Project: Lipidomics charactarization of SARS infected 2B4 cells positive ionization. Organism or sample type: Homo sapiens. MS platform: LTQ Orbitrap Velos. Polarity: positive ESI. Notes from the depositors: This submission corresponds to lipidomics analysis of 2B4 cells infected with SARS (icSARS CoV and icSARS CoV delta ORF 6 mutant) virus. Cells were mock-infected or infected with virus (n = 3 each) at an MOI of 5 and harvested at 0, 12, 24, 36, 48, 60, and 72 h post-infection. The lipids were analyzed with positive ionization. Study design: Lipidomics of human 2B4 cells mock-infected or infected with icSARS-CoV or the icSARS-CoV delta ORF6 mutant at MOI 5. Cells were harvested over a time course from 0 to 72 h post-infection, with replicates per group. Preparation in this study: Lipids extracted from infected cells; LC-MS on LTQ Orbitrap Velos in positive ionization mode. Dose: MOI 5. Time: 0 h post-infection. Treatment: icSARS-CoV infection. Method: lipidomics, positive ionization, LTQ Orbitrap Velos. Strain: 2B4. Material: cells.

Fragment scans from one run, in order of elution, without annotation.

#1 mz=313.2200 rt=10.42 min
<productMz>143.023 149.004 151.073 167.032 171.051 182.985 184.033 207.142 225.176 239.093 240.070 243.079 249.181 257.090 267.171 268.137 271.125 277.160 278.144 285.162 295.156 296.137</productMz>
<I>3 25 4 7 7 8 8 8 16 18 41 5 4 7 21 4 4 12 4 5 100 17</I>

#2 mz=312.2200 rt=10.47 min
<productMz>165.027 183.002 221.000 239.031 255.112 256.095 266.153 267.145 277.137 294.151 295.122</productMz>
<I>4 27 3 100 2 6 2 7 8 29 32</I>

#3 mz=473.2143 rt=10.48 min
<productMz>119.032 133.002 199.211 251.066 323.159 337.116 353.210 379.091 385.242 387.098 399.349 401.256 411.232 413.255 417.219 427.209 429.277 437.339 445.305 455.203 456.202 473.208</productMz>
<I>100 3 3 3 4 8 6 3 3 6 2 3 2 4 6 15 3 5 3 87 12 11</I>

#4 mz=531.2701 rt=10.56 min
<productMz>119.037 133.015 151.031 157.021 171.085 187.032 199.072 205.028 217.061 235.102 237.103 243.038 245.037 247.052 261.052 277.039 279.087 295.074 307.084 397.165 411.155 513.270</productMz>
<I>36 31 3 4 2 3 4 3 6 68 9 31 4 6 12 4 18 4 74 52 100 4</I>

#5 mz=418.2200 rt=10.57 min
<productMz>91.045 92.053 119.046 120.034 121.040 122.027 126.968 127.982 128.959 133.005 133.988 249.104 278.075 279.074 280.063 281.078 282.171 296.110 297.078 298.085 400.266 401.183</productMz>
<I>3 3 97 100 32 5 8 4 5 5 4 3 4 7 10 4 4 8 26 29 4 13</I>

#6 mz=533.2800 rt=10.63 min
<productMz>119.085 120.088 121.092 133.064 134.067</productMz>
<I>100 51 8 11 5</I>

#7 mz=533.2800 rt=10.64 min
<productMz>119.007 120.009 132.958 133.977 235.088 236.092 237.067 243.013 244.033 279.045 280.056 307.046 308.055 309.071 397.157 398.144 399.149 411.141 412.155 413.142 515.246 516.184</productMz>
<I>55 28 43 25 57 76 30 27 32 18 16 50 70 43 22 63 44 27 100 80 78 18</I>

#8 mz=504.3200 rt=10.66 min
<productMz>363.171 415.242 416.215 417.194 419.245 430.182 444.224 448.134 458.154 459.228 460.234 468.278 469.216 476.270 486.225 487.232 495.556</productMz>
<I>4 21 3 3 7 8 2 3 2 10 3 2 34 3 20 100 2</I>

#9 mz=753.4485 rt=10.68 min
<productMz>233.081 279.201 293.148 339.191 365.313 437.163 455.225 646.288 693.428 694.531 697.434 707.309 710.407 717.507 718.422 723.385 725.323 726.440 732.800 734.851 735.540 736.517</productMz>
<I>16 18 29 93 6 27 9 5 84 5 6 16 6 14 26 13 6 5 16 15 54 100</I>

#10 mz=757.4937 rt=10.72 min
<productMz>269.165 307.276 343.142 426.293 437.232 453.171 491.312 503.262 620.328 642.696 659.550 666.301 695.712 697.529 711.497 712.365 721.727 722.389 726.396 727.516 739.513 740.519</productMz>
<I>4 6 100 7 36 4 4 6 5 5 8 7 6 10 9 4 7 23 4 4 47 36</I>

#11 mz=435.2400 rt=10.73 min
<productMz>171.058 209.109 210.110 211.079 225.163 226.225 265.129 266.167 267.132 269.175 287.166 317.146 363.151 365.285 375.184 379.128 389.203 399.139 407.206 417.261 418.215 435.238</productMz>
<I>11 16 23 12 16 6 8 8 8 9 27 10 8 5 7 14 8 9 5 63 100 15</I>

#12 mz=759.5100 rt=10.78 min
<productMz>184.000 185.101 280.982 344.149 345.170 430.203 605.663 623.383 625.295 640.404 667.485 668.349 686.380 699.400 706.484 713.376 714.658 715.393 723.297 724.383 741.385 742.388</productMz>
<I>43 7 8 11 42 7 100 9 9 10 7 16 20 11 9 20 8 9 9 46 53 72</I>

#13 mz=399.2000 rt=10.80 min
<productMz>119.026 120.027 121.033 133.011 249.073 263.111 264.094 265.074 278.069 279.059 285.085 293.212 299.114 329.117 353.248 355.155 361.276 363.179 367.167 371.185 381.183 382.199</productMz>
<I>100 64 17 4 6 5 10 13 4 5 19 4 18 15 10 5 5 16 4 4 34 6</I>

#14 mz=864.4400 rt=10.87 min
<productMz>265.228 301.225 397.335 529.322 651.647 653.548 655.163 657.502 665.653 679.560 728.364 741.362 763.497 803.697 804.558 811.498 820.424 828.786 829.516 830.917 846.608 847.574</productMz>
<I>3 3 2 3 2 27 2 3 2 30 3 2 5 2 5 4 3 6 16 3 20 100</I>

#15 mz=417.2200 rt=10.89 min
<productMz>119.085 120.088 121.092 417.222</productMz>
<I>100 64 17 3</I>

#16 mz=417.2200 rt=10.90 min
<productMz>91.064 119.057 120.060 121.071 127.002 127.985 129.067 133.027 134.019 248.074 249.064 277.101 278.087 279.106 280.088 281.127 295.077 296.117 297.101 399.226</productMz>
<I>4 100 74 19 8 4 2 5 3 2 2 2 5 7 2 2 5 18 23 3</I>

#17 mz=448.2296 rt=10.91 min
<productMz>133.064 176.204 185.100 233.060 259.166 260.015 281.125 336.046 391.106 392.108</productMz>
<I>23 5 4 4 7 5 7 8 26 100</I>

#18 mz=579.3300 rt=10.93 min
<productMz>209.064 393.182 394.200 543.451 544.289 544.916 561.363 562.292</productMz>
<I>3 2 5 4 100 4 3 15</I>

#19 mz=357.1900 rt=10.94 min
<productMz>119.032 126.064 133.061 177.061 184.040 195.052 213.082 223.032 238.072 241.054 251.074 254.168 266.061 284.084 297.055 301.087 311.207 321.271 322.139 329.211 339.169 340.173</productMz>
<I>6 12 5 5 76 78 100 18 16 9 6 10 72 10 6 23 9 8 7 5 60 6</I>

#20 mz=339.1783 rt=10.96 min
<productMz>83.063 101.043 132.990 161.065 165.022 179.067 189.047 221.104 255.124 265.204 269.122 279.126 283.090 293.172 295.185 297.141 303.232 307.143 311.166 320.222 321.171 322.241</productMz>
<I>4 3 18 19 21 5 7 12 4 6 3 20 100 11 3 22 9 3 6 7 96 6</I>

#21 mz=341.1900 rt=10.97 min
<productMz>91.045 97.088 173.054 209.073 219.074 227.106 235.075 255.128 267.163 271.109 281.170 283.085 284.099 285.120 295.128 299.210 305.187 309.155 313.172 322.208 323.174 324.129</productMz>
<I>4 2 5 5 3 3 4 4 9 2 4 4 9 46 5 3 4 5 4 8 100 4</I>

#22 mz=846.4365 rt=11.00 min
<productMz>303.321 309.336 415.227 415.986 432.256 471.325 552.256 559.262 634.499 635.304 637.481 647.752 661.780 693.372 767.141 779.437 790.367 791.259 811.120 814.603 828.528 829.500</productMz>
<I>4 6 100 5 96 4 5 3 4 3 3 3 5 4 3 3 4 5 13 3 16 3</I>

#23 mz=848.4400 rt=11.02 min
<productMz>221.950 383.099 415.232 416.290 417.200 432.263 433.271 434.227 569.547 649.548 663.567 715.124 728.518 747.615 767.234 799.470 802.389 804.621 812.414 813.334 830.252 831.418</productMz>
<I>24 17 19 15 28 26 36 23 10 48 39 15 13 68 19 13 11 13 13 43 100 60</I>

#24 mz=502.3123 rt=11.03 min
<productMz>119.070 195.005 291.138 323.043 361.235 371.980 373.066 402.252 409.114 413.256 415.207 425.219 426.293 428.194 429.132 442.189 467.285 483.343 484.245 485.262 485.935 493.811</productMz>
<I>4 2 3 3 7 7 9 3 5 3 20 3 2 7 23 2 14 3 29 100 2 3</I>

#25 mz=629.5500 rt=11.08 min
<productMz>145.031 161.049 163.077 175.085 189.085 201.110 203.095 267.189 269.233 270.159 271.194 289.204 327.217 341.261 342.261 343.260 345.228 555.495 573.497 594.359 611.297 612.233</productMz>
<I>3 3 4 3 3 3 5 6 4 4 10 9 4 100 60 28 32 5 3 3 10 14</I>

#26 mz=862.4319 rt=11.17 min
<productMz>323.242 503.300 552.414 582.425 601.561 627.430 651.656 655.612 663.494 668.347 677.650 727.608 748.297 772.565 775.536 799.248 818.497 819.416 827.505 844.468 845.284 862.436</productMz>
<I>11 9 8 17 13 10 22 9 11 9 100 8 12 13 17 9 18 8 61 53 24 31</I>

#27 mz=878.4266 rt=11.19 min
<productMz>577.570 603.534 679.611 693.598 739.452 744.310 749.344 769.369 787.429 790.589 791.593 793.582 818.392 825.436 832.348 834.565 842.505 843.547 848.222 852.682 860.485 861.488</productMz>
<I>28 7 7 31 7 10 7 8 7 7 13 8 17 11 13 10 11 77 8 7 99 100</I>

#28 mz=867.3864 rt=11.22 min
<productMz>437.149 453.135 682.603 831.325 832.367 849.308 850.381</productMz>
<I>50 100 4 3 3 12 8</I>

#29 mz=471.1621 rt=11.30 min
<productMz>193.018 199.016 261.117 385.084 403.075 415.174 425.178 427.139 435.171 441.332 443.018 452.276 453.242 454.271 471.168</productMz>
<I>26 9 5 100 11 3 3 8 7 4 3 3 27 7 18</I>

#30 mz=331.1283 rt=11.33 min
<productMz>83.070 101.035 174.988 180.960 227.018 231.051 249.159 253.123 267.180 271.199 275.053 275.970 285.166 287.238 289.169 295.147 301.190 303.175 312.206 313.156 314.118 331.132</productMz>
<I>9 3 55 6 7 35 2 2 2 2 100 2 5 3 2 4 2 4 7 34 2 5</I>

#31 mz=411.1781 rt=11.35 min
<productMz>111.013 119.050 133.026 135.003 197.078 201.074 213.072 215.069 221.058 243.076 261.080 263.108 277.085 283.125 317.110 347.117 355.159 365.224 375.253 392.341 393.220 394.235</productMz>
<I>10 18 100 7 9 4 10 60 4 33 46 8 80 5 4 7 6 18 10 9 71 11</I>

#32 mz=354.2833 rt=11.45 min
<productMz>103.074 175.067 337.149</productMz>
<I>100 78 46</I>

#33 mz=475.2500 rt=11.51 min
<productMz>119.013 133.023 134.028 279.113 321.159 323.146 325.113 339.200 341.086 363.185 415.237 416.223 419.229 429.209 440.228 441.294 457.238 458.210 458.833 475.248</productMz>
<I>2 7 3 2 3 3 3 2 3 10 3 13 100 3 3 2 18 51 2 6</I>

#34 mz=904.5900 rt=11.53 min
<productMz>298.985 527.385 591.365 644.559 661.631 677.547 705.414 719.618 728.526 736.508 758.981 760.453 798.462 817.551 843.243 848.459 859.261 860.470 861.267 869.410 886.432 887.377</productMz>
<I>16 12 12 18 11 11 19 34 11 16 12 12 12 39 12 22 14 24 15 53 100 42</I>

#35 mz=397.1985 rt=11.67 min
<productMz>110.985 119.036 133.012 199.045 229.058 247.067 263.071 277.062 283.094 323.108 327.059 341.114 351.154 361.185 379.192</productMz>
<I>2 100 26 2 5 20 16 6 3 2 3 2 3 4 22</I>

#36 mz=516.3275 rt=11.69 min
<productMz>373.125 443.216 457.172 460.195 481.217 498.487 499.209 507.225 507.943</productMz>
<I>18 9 3 2 4 12 100 2 2</I>

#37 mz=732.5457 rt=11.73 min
<productMz>183.997 184.787 233.083 291.206 349.200 407.314 465.411 547.340 578.562 581.426 641.290 672.037 697.437 714.342 715.498</productMz>
<I>93 3 5 6 4 5 2 2 4 2 3 2 11 12 100</I>

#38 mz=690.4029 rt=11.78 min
<productMz>183.991 201.013 255.141 273.092 401.192 455.236 473.241 527.369 529.310 601.313 619.354 655.367 672.287 673.351 690.400</productMz>
<I>4 4 13 12 10 12 22 2 2 59 11 100 12 87 13</I>

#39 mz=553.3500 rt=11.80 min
<productMz>265.127 266.146 311.155 312.139 459.080 490.256 507.232 517.300 518.189 523.303 535.355 536.321</productMz>
<I>62 75 9 11 2 3 3 2 2 5 18 100</I>

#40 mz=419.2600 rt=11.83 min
<productMz>119.027 135.016 191.042 192.068 209.065 210.064 251.118 252.114 342.153 345.203 349.198 359.213 363.134 373.177 383.190 384.192 387.167 391.194 401.184 402.220 402.965 410.732</productMz>
<I>5 4 8 7 17 16 32 44 15 21 9 6 100 23 35 20 4 7 56 40 6 7</I>

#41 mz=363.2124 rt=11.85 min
<productMz>89.036 133.018 177.034 195.052 233.121 241.116 249.091 257.188 259.118 263.081 271.178 289.165 293.097 307.075 317.182 319.206 327.094 331.128 333.163 335.161 345.162 346.194</productMz>
<I>7 9 10 37 5 7 12 14 7 14 4 5 37 100 35 6 7 7 61 13 50 6</I>

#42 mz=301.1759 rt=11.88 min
<productMz>173.007 189.156 193.094 203.137 213.091 217.085 227.062 231.089 240.188 241.077 243.116 245.153 255.154 257.142 259.211 265.109 269.041 272.121 273.110 282.237 283.123 284.119</productMz>
<I>2 2 2 4 2 5 2 4 16 10 3 14 23 5 8 5 5 2 16 6 100 4</I>

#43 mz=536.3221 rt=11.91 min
<productMz>280.991 337.276 480.252 490.306 500.525 501.291 503.065 506.689 517.336 518.400 519.197 520.119 520.914 527.690</productMz>
<I>6 3 5 2 5 100 13 3 4 26 46 3 5 5</I>

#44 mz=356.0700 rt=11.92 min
<productMz>103.062 266.947 267.966 268.993 269.972 273.103 281.199 285.013 286.021 299.085 300.109 309.210 310.221 319.154 320.176 326.019 328.162 337.176 338.178 339.097 340.023 356.070</productMz>
<I>6 100 100 6 4 5 3 14 13 18 11 5 6 26 19 6 3 57 64 17 10 16</I>

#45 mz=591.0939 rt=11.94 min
<productMz>195.102 233.138 235.114 265.204 343.052 367.131 415.235 497.047 498.031 531.335 535.257 543.117 545.261 555.306 556.337 560.668 561.299 572.257 573.213 574.217 582.141 582.960</productMz>
<I>5 7 8 7 8 38 4 37 7 6 7 5 6 5 5 5 11 7 100 43 42 7</I>

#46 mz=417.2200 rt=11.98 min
<productMz>119.044 120.041 121.030 127.008 127.985 133.005 134.018 278.086 279.075 281.138 295.088 296.093 297.104 328.995 347.197 361.142 371.181 381.190 389.268 399.200 400.173 400.991</productMz>
<I>100 71 18 8 4 6 4 7 8 4 6 18 25 8 8 6 4 4 4 27 5 6</I>

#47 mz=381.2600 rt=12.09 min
<productMz>119.085 121.101 133.064 142.076 157.100 171.062 173.077 179.067 180.071 185.095 233.149 249.144 261.145 262.148 279.155 280.158 281.160 345.238 350.236 362.236 363.194 381.259</productMz>
<I>3 2 7 4 18 24 4 14 6 28 5 3 8 11 41 100 27 11 3 4 5 79</I>

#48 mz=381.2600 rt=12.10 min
<productMz>185.050 247.017 255.098 261.191 279.113 280.126 281.108 307.124 311.131 321.178 325.133 335.197 337.214 339.140 345.289 346.211 349.183 351.230 353.169 362.203 363.185 364.242</productMz>
<I>60 3 3 9 20 37 11 10 4 9 14 22 6 4 16 5 11 5 10 12 100 30</I>

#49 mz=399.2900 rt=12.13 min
<productMz>111.001 119.046 128.963 133.017 263.064 279.063 299.113 315.128 343.086 353.164 363.222 381.185 382.224</productMz>
<I>10 100 6 4 3 13 7 2 5 3 3 17 2</I>

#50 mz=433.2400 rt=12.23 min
<productMz>98.984 119.085 135.054 165.065 173.080 177.090 191.106 192.109 253.133 283.143 299.137</productMz>
<I>11 100 3 9 3 5 4 3 11 4 7</I>

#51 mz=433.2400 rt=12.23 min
<productMz>119.031 173.015 209.088 253.081 265.118 266.099 283.092 299.086 320.912 322.880 331.136 359.092 363.123 373.129 377.180 387.183 397.197 398.245 405.245 415.216 416.179 424.341</productMz>
<I>49 10 7 27 8 9 30 9 19 14 5 7 10 5 13 7 11 19 9 68 100 4</I>

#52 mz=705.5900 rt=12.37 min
<productMz>184.007 185.014 291.184 478.394 645.447 670.443 687.471 688.429</productMz>
<I>100 3 5 2 3 3 13 13</I>

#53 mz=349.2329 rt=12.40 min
<productMz>221.107 249.105 261.109 279.121 319.187 321.203 331.203</productMz>
<I>2 65 3 100 6 6 18</I>

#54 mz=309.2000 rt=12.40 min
<productMz>114.987 161.070 193.107 199.107 221.080 249.233 253.113 263.196 277.115 281.231 291.178</productMz>
<I>5 3 2 2 55 2 100 9 47 3 15</I>

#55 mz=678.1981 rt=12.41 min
<productMz>184.039 353.130 451.261 469.426 493.368 617.208 621.355 622.251 631.113 632.382 634.381 641.614 642.420 643.384 648.192 649.149 659.441 660.374 661.371 662.252 669.087 669.931</productMz>
<I>18 5 4 8 11 4 4 6 5 8 4 4 5 18 64 6 18 50 100 4 4 7</I>

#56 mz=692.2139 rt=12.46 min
<productMz>184.002 184.973 451.249 475.191 507.450 551.582 563.455 581.232 590.347 614.785 619.412 629.363 636.312 646.435 647.442 648.346 649.310 656.352 657.379 662.267 674.336 675.372</productMz>
<I>100 7 4 14 7 7 6 41 4 4 4 6 4 7 5 5 4 9 23 15 72 58</I>

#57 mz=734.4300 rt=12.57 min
<productMz>183.991 184.996 186.021 221.083 222.073 249.085 250.087 319.172 320.174 419.310 549.405 617.534 623.370 643.337 678.365 688.342 699.363 716.302 717.333</productMz>
<I>100 11 6 23 9 15 6 87 66 2 7 2 6 2 2 2 14 20 25</I>

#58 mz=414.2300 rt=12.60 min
<productMz>119.048 132.998 134.072 247.085 263.063 279.165 280.106 342.216 379.226 396.207 397.164</productMz>
<I>3 6 3 3 22 16 30 2 4 37 100</I>

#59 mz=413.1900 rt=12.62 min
<productMz>119.058 132.998 263.099 279.103 395.190</productMz>
<I>7 15 3 100 29</I>

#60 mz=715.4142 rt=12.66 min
<productMz>221.085 249.118 319.185 617.605 655.332 659.304 669.418 679.407 680.361 685.637 697.287 698.348</productMz>
<I>15 11 100 3 3 2 3 3 15 6 19 60</I>
